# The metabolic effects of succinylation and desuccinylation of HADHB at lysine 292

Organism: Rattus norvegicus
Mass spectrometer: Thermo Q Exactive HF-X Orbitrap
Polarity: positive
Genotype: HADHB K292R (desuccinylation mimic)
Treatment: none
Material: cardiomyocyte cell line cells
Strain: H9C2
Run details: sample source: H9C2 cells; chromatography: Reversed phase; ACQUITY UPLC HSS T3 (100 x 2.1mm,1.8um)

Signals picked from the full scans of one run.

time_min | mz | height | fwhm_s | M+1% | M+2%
6.52 | 242.2842 | 1.6e6 | 24 | - | -
6.52 | 108.0446 | 1.1e6 | 4 | - | -
6.52 | 746.5014 | 1.1e6 | 8 | - | -
6.53 | 516.3092 | 4.7e6 | 7 | - | -
6.53 | 437.3198 | 4.2e6 | 6 | - | -
6.53 | 237.1116 | 1.8e6 | 3 | - | -
6.53 | 123.5781 | 1.8e6 | 8 | - | -
6.53 | 123.5829 | 1.6e6 | 9 | - | -
6.53 | 104.0710 | 1.1e6 | 5 | - | -
6.54 | 227.1998 | 4.9e6 | 5 | - | -
6.54 | 386.3271 | 4.2e6 | 6 | - | -
6.54 | 516.3028 | 3.1e6 | 11 | - | -
6.54 | 221.1899 | 1.8e6 | 28 | - | -
6.54 | 112.8959 | 1.6e6 | 30 | - | -
6.54 | 115.0756 | 1.6e6 | 9 | - | -
6.54 | 352.3208 | 1.6e6 | 4 | - | -
6.54 | 399.7636 | 1.5e6 | 13 | - | -
6.54 | 267.1954 | 1.1e6 | 3 | - | -
6.56 | 676.5501 | 5.3e6 | 38 | - | -
6.56 | 775.5450 | 4.4e6 | 24 | - | -
6.56 | 318.1903 | 3.1e6 | 9 | - | -
6.56 | 440.2763 | 2.7e6 | 8 | - | -
6.56 | 301.1644 | 2.4e6 | 5 | - | -
6.57 | 79.9902 | 2.0e6 | 23 | - | -
6.57 | 736.5198 | 1.9e6 | 6 | - | -
6.57 | 335.2783 | 1.8e6 | 25 | - | -
6.57 | 109.0649 | 1.7e6 | 3 | - | -
6.57 | 227.0912 | 1.5e6 | 4 | - | -
6.57 | 221.1541 | 1.4e6 | 3 | - | -
6.57 | 176.1481 | 1.1e6 | 22 | - | -
6.58 | 385.2735 | 5.4e6 | 7 | - | -
6.58 | 776.5565 | 5.1e6 | 28 | 58 | -
6.58 | 768.5520 | 4.8e6 | 19 | - | -
6.58 | 104.9928 | 4.6e6 | 38 | - | -
6.58 | 755.5377 | 4.1e6 | 12 | - | -
6.58 | 791.5669 | 2.5e6 | 19 | - | -
6.58 | 295.2272 | 2.4e6 | 10 | - | -
6.58 | 830.5700 | 2.1e6 | 10 | - | -
6.58 | 359.2909 | 2.1e6 | 4 | - | -
6.58 | 719.6078 | 2.0e6 | 9 | - | -
